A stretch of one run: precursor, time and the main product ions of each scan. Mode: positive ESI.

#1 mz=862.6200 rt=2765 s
844.7167 100
804.5382 5
803.6124 10
802.6925 3
775.6096 7
682.7687 5
677.6107 25
538.6309 7
520.5552 30

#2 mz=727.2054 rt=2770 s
709.6803 11
708.6852 4
682.6067 44
681.6553 19
669.5238 3
668.5414 76
667.5034 100
664.5999 4
629.6846 27
607.6718 5
586.6895 4
544.5830 13
543.6019 19
399.4751 4
398.4152 21
339.2788 19
184.0843 12

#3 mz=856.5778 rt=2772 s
838.6545 10
798.6006 5
769.5347 68
671.5417 55
184.0107 100

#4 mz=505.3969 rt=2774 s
496.9474 21
496.3416 5
489.1133 11
488.4570 17
487.3188 100
477.8207 6
469.3768 8
460.3669 58
459.3301 14
448.5453 8
447.2522 9
442.3802 16
431.3196 6
429.2129 8
384.2945 9
370.4332 6
341.2924 9
333.3763 8
283.1565 22
265.1945 5
195.0724 5
109.0069 9

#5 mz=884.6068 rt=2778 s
867.7321 11
866.6034 19
865.6482 5
826.5541 7
825.5338 5
824.6918 7
802.7076 23
797.6934 28
796.5161 5
783.6765 37
782.5383 7
778.6494 13
699.6815 41
629.5703 4
628.5621 6
627.5591 100
624.7163 4
579.8130 8
341.3113 5
261.9944 10
258.0673 41
184.0447 6

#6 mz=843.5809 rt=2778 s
373.1638 3
221.0672 100
198.9721 8
193.0362 22
186.0750 4
185.0746 5
184.0722 52
124.9984 4
123.0908 8

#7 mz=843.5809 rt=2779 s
826.7736 11
825.6639 91
811.6731 10
807.6151 8
785.6226 8
784.5435 15
783.6465 27
769.7191 11
762.5459 11
660.5745 9
658.6952 98
657.5852 10
652.5171 8
651.5747 72
624.5565 9
623.5637 32
584.4254 10
583.5320 68
269.2166 8
220.9401 100
193.1900 10
184.0447 20

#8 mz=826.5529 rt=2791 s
809.5447 4
808.7297 68
807.4172 5
783.7087 4
768.6185 11
767.5750 43
766.5518 8
763.7787 4
741.6467 18
728.7999 3
725.6449 7
723.8741 4
654.7259 5
643.6591 6
641.6722 38
627.6139 100
626.7607 4
542.3701 4
341.4227 3
306.0736 4
222.0960 4
184.0074 35

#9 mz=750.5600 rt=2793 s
732.6672 48
691.6356 4
609.5155 15
498.5093 6
497.4935 5
496.4705 5
184.0268 100

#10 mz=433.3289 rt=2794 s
416.2944 6
415.2703 17
397.3940 3
388.3183 6
370.3165 4
345.0659 4
322.9354 27
321.8929 4
320.9282 34
319.0828 5
307.1855 27
293.1492 33
289.1306 100
275.7690 4
275.0930 81
211.0180 3
149.0362 19
141.0772 58
127.0797 56
99.1141 17
85.1169 30

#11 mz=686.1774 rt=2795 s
361.0242 33
360.0277 18
359.0265 54
357.0648 10
355.0679 71
343.0139 18
342.0166 7
341.0170 32
301.0570 8
299.0605 100
287.0064 11
285.0085 74
281.0496 79
239.0931 7
227.0231 7
225.0417 90
223.0627 67
221.0825 22
209.0088 8
184.0722 71
149.0441 41
124.9992 7

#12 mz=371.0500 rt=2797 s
371.0529 6
353.0421 4
329.0062 11
310.9956 9
268.9487 8
195.0350 100
116.9676 15

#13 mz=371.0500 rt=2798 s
355.0574 100
353.0992 17
352.2614 3
329.6711 3
328.9611 63
325.2036 3
311.0369 7
294.9759 8
283.0800 6
259.1434 28
241.1225 8
195.0136 16
146.9435 7
128.9432 8

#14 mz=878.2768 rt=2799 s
860.6315 8
859.7720 5
819.6643 17
815.1422 45
577.1924 12
519.1108 7
503.1763 28
445.1112 25
429.0877 24
371.0738 23
356.0429 4
355.0627 100
340.9936 12
297.0676 5
281.0482 24
267.0325 10

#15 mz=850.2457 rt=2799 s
651.5193 5
650.5223 8
438.1527 3
342.3057 4
261.1606 3
259.1384 3
250.9211 3
224.0167 7
223.0163 14
222.0124 100
220.8029 3
184.0722 73
136.8464 3
124.0366 9
120.9657 19
95.8868 3

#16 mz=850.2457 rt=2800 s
832.6960 7
831.6917 3
815.1959 100
814.2794 15
749.5759 7
748.5721 20
651.6064 5
650.5161 16
628.6790 3
577.0730 13
519.1670 8
503.1157 22
445.1966 23
429.1909 23
371.1505 19
355.0115 65
340.9865 8
297.0519 4
280.9556 11
266.9415 8
223.0915 6
221.9205 27

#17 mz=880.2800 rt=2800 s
861.7574 19
820.6713 21
817.0537 96
793.5460 46
681.6287 16
579.2375 25
505.1279 36
502.9788 19
447.1295 36
446.1753 24
445.1489 27
431.1730 26
430.1537 17
429.1495 18
373.1217 29
372.1076 21
371.1084 33
357.0663 75
356.0464 75
355.0776 100
281.0646 28
267.0443 17

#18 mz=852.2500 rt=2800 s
834.7699 4
833.9723 5
817.1758 100
815.5903 5
793.5590 11
579.1870 6
521.1880 5
505.2126 11
504.1604 4
503.1691 5
447.1546 8
446.2163 5
445.2053 4
431.1278 6
429.0659 6
373.0209 7
371.1623 9
357.0939 22
356.0633 17
355.0279 27
283.1089 4
281.0700 8

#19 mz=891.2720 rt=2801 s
874.5875 22
873.7511 77
872.6461 100
859.7238 32
858.5712 24
845.5394 26
832.7659 45
831.6256 32
830.7413 27
805.6191 43
803.7933 31
788.7418 25
782.5690 19
777.8551 22
708.2543 20
706.7721 24
705.7350 51
628.6414 33
627.7010 26
607.3220 41
606.3942 61
292.1908 24

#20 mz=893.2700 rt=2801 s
875.8485 54
874.9489 75
860.5381 20
857.4111 27
848.7610 23
845.4520 59
837.4481 100
835.8607 20
834.6803 28
833.7352 41
832.9688 20
811.9005 26
806.5239 23
753.6024 55
709.5037 22
708.5599 33
707.6414 36
629.6448 23
627.6976 21
609.4544 24
607.2787 30
593.0348 24

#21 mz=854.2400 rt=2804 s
836.6835 7
819.2068 100
817.7887 5
795.6429 17
794.6331 12
581.2733 7
507.2334 5
506.1667 6
505.2384 7
448.1594 8
447.2613 8
431.2221 8
373.1361 14
371.1843 9
359.2081 10
358.1390 9
357.1053 33
356.1374 19
355.0930 18
283.1193 6
281.1202 7
184.0524 13

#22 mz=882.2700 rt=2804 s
863.7666 28
822.5887 28
819.3149 96
818.6292 28
795.5762 100
794.5835 58
622.4795 27
621.6229 40
581.1839 30
447.2570 44
431.2061 47
430.1274 28
373.0791 36
359.1310 35
358.0801 53
357.0686 78
356.1010 58
355.0461 58
343.0054 23
283.0277 26
281.0015 32
184.0494 56

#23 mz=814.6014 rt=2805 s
796.6946 7
782.6520 4
756.6556 9
673.5361 67
629.5979 100
628.6010 11
627.6016 8
544.3420 8
206.9850 3
183.9981 10

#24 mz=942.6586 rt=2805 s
926.1494 13
925.3451 17
924.6643 100
906.7405 32
883.6979 18
882.7623 19
882.0370 16
866.6030 17
865.0016 14
833.7793 15
812.7211 16
802.9570 52
797.6559 17
780.6915 36
778.8466 17
699.8116 14
682.8484 34
644.9865 22
642.4489 18
636.2811 15
599.2332 19
334.2686 14

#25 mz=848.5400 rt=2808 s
747.5848 82
650.4103 3
649.5899 77
627.6172 17
604.6199 13
222.0265 100

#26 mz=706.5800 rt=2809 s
186.0769 14
185.0761 19
184.0724 100

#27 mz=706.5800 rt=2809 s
688.5988 14
186.0029 22
184.9754 27
184.0090 100

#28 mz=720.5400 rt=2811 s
702.6077 6
661.6136 5
596.6049 6
186.0129 12
184.9696 31
184.0263 100

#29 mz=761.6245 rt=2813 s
743.7585 13
742.9722 4
725.6829 5
718.5443 13
702.6320 9
701.6799 4
620.5819 17
576.5566 10
523.3862 3
185.0249 18
184.0360 100

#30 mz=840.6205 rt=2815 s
822.7565 6
782.6682 21
781.6240 5
699.6453 4
655.6575 100
654.6471 5
653.6271 3
184.0323 11

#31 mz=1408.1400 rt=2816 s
888.7365 58
887.7458 74
886.7617 30
719.6815 3
718.6794 5
705.6456 64
704.6318 100
703.6320 58
686.6969 4

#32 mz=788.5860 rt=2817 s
770.7671 6
730.6252 11
729.6088 5
647.6066 48
603.6262 100
184.0329 20

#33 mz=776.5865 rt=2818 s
758.6407 17
718.6128 24
717.4824 6
635.5726 100
591.5856 7
497.4500 3
184.0155 24

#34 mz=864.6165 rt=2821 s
847.6804 7
846.7457 45
845.9717 4
832.7483 5
829.7509 6
806.5920 100
805.6178 16
804.5742 9
783.8145 4
781.7594 4
779.7063 13
777.6030 4
763.5568 4
723.5973 10
679.6918 70
665.6516 18
653.4806 4
625.6851 9
623.6168 9
354.9258 4
238.0373 8
184.0971 10

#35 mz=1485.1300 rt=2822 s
965.6813 100
964.7858 7
796.6229 9
782.6096 83
781.5895 6
704.5950 4
703.6319 51

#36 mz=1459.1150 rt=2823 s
939.6857 100
770.6166 8
757.2464 4
756.6140 75
717.6868 4
703.6143 52

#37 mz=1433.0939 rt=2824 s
1081.7123 5
913.6650 100
744.5968 7
730.5969 77
703.6389 56

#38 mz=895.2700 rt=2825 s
877.8435 100
876.7806 87
860.5464 14
859.8439 33
859.2322 21
851.5161 17
837.0400 25
835.6537 69
834.5593 23
810.5255 22
753.7246 22
725.6843 25
709.7552 31
676.4633 23
659.6558 16
651.6270 22
635.5790 23
634.6141 25
565.4394 17
447.3580 18
398.4510 15
371.1897 16

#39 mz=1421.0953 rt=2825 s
901.6847 100
732.6625 8
718.6069 79
717.7905 6
703.6152 59

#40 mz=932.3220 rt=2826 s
916.5153 11
915.7529 39
914.8361 13
901.7174 21
898.3147 8
885.9739 6
877.6436 100
803.6135 6
784.5844 10
767.6429 7
727.5432 10
704.7705 7
673.7690 52
628.6062 23
624.6759 31
575.5098 6
572.5626 8
419.4849 6
311.1544 6
309.2943 7
289.0544 11
287.0187 21

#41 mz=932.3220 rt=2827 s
914.8679 100
913.9053 50
873.6854 35
872.8051 21
870.6786 16
858.5807 16
758.7631 31
749.7412 24
747.6959 16
734.8091 17
725.6221 18
703.6554 18
702.9021 16
653.6957 20
647.4042 19
627.7183 73
623.6909 66
542.3765 15
333.2006 23
310.1503 69
288.0673 33
287.0026 79

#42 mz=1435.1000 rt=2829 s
1083.2102 3
915.7194 100
914.7090 88
913.7473 35
746.6489 7
745.6345 7
744.6935 6
732.6212 66
731.6290 78
730.6583 43
717.7848 4
705.6523 33
704.6738 55
703.6478 47

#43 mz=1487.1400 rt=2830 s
1428.1895 5
967.7135 83
966.7450 100
965.6982 36
798.7499 7
797.7769 10
796.8223 4
784.6772 53
783.6763 90
782.6719 45
771.6656 5
770.7388 4
757.7354 28
756.6511 24
745.6534 4
744.6869 4
731.6095 21
730.7007 21
718.7838 4
705.6429 25
704.6594 49
703.6386 35

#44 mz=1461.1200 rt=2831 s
1402.1174 4
941.7448 99
940.7347 100
939.7620 43
772.8004 5
771.7181 9
770.6399 4
758.6600 56
757.6589 85
756.6312 44
745.7584 4
744.6504 4
731.6381 33
730.6625 32
705.6716 30
704.6688 54
703.6786 39

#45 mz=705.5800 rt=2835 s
186.0767 11
185.0759 25
184.0723 100

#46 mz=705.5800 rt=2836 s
687.7352 17
186.0028 12
185.0851 35
184.0674 100

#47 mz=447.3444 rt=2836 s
307.2282 32
289.0722 100
148.9601 7
141.0579 74
99.1038 15
85.0882 16

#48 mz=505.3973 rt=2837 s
496.5235 10
489.0332 5
488.3477 28
487.5025 100
477.5480 9
473.5117 6
469.5724 14
463.2650 6
460.3633 50
459.4566 10
449.5022 6
447.3390 15
445.4402 11
442.3191 10
417.4165 11
382.2216 8
283.0687 12
282.1390 11
267.2702 13
266.2481 9
264.2290 6
184.1449 9

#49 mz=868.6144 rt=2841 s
850.7141 90
832.6125 11
824.6273 11
810.6385 24
809.7056 17
805.5312 15
781.5248 18
770.6296 26
767.6619 38
685.4851 16
683.6039 100
669.7208 17
653.6862 10
627.7054 12
611.5839 99
584.1812 17
564.3124 43
497.3023 20
480.3900 21
361.1055 18
324.3562 12
258.0116 95

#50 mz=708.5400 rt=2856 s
186.0766 12
185.0760 26
184.0723 100

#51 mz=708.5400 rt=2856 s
185.9791 12
184.9908 31
183.9999 100

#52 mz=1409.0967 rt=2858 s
891.5160 4
890.6439 100
889.6592 92
887.8802 3
721.6040 8
720.6058 8
718.6273 3
717.6388 4
707.5863 78
706.5995 82
704.6410 66
703.6455 67

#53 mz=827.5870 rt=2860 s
809.6420 23
808.6235 5
770.5734 4
769.5509 100
768.6136 11
767.4996 7
645.5706 23
642.6819 9
628.6464 5
308.0062 3
306.8575 5
305.9520 28
184.0014 18

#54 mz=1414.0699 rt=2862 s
1355.1309 7
891.6385 4
890.6621 6
722.6057 9
721.6029 15
720.5933 8
708.5640 55
707.5900 100
706.5886 61

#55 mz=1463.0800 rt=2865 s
1404.1281 11
940.6880 6
939.8151 5
890.6195 4
889.7345 4
771.6155 14
770.7269 12
757.6025 100
756.6123 85
721.6195 11
720.6523 11
707.5983 73
706.6041 84

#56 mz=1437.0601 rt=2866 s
1378.2666 10
914.7460 8
913.7739 6
890.7155 5
889.7246 5
745.6689 15
744.6641 14
731.6404 99
730.6705 100
729.9789 9
721.6622 14
720.6685 13
707.6500 89
706.6602 96

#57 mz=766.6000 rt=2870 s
749.5989 3
748.5249 13
734.6230 4
728.5863 3
721.4432 14
708.5739 15
707.5757 41
625.5636 59
624.5718 5
623.5813 3
583.5115 11
496.3919 17
480.3638 4
364.2460 4
185.0211 3
183.9911 100

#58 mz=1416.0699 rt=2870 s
186.0767 13
185.0760 23
184.0723 100
124.9992 5

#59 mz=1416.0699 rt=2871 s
1357.2344 6
893.7267 3
892.7152 6
891.6835 6
890.6909 3
723.6683 9
722.6351 14
721.6472 10
710.6094 26
709.6230 72
708.6410 100
707.6644 73
706.6279 26

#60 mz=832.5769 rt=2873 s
814.6727 4
773.5616 4
772.5615 14
647.5588 12
355.1265 7
183.9823 100

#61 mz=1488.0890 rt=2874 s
1430.2264 11
1136.5404 6
1135.8416 5
966.8245 7
965.7911 5
890.6692 5
889.6304 3
797.6941 16
796.7323 11
783.6603 89
782.6371 100
721.7410 7
720.6211 10
707.6041 72
706.5861 80

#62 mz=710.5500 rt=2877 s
187.0802 11
186.0767 52
185.0760 42
184.0724 100
124.9996 3

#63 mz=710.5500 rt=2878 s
692.6140 5
188.0591 5
187.0091 19
186.0400 64
185.0172 59
184.0218 100

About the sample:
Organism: Mus musculus
Instrument: LTQ Orbitrap Velos
Sample: material: lung; time: 4 days; method: lipidomics LC-MS/MS positive mode, LTQ Orbitrap Velos
Title: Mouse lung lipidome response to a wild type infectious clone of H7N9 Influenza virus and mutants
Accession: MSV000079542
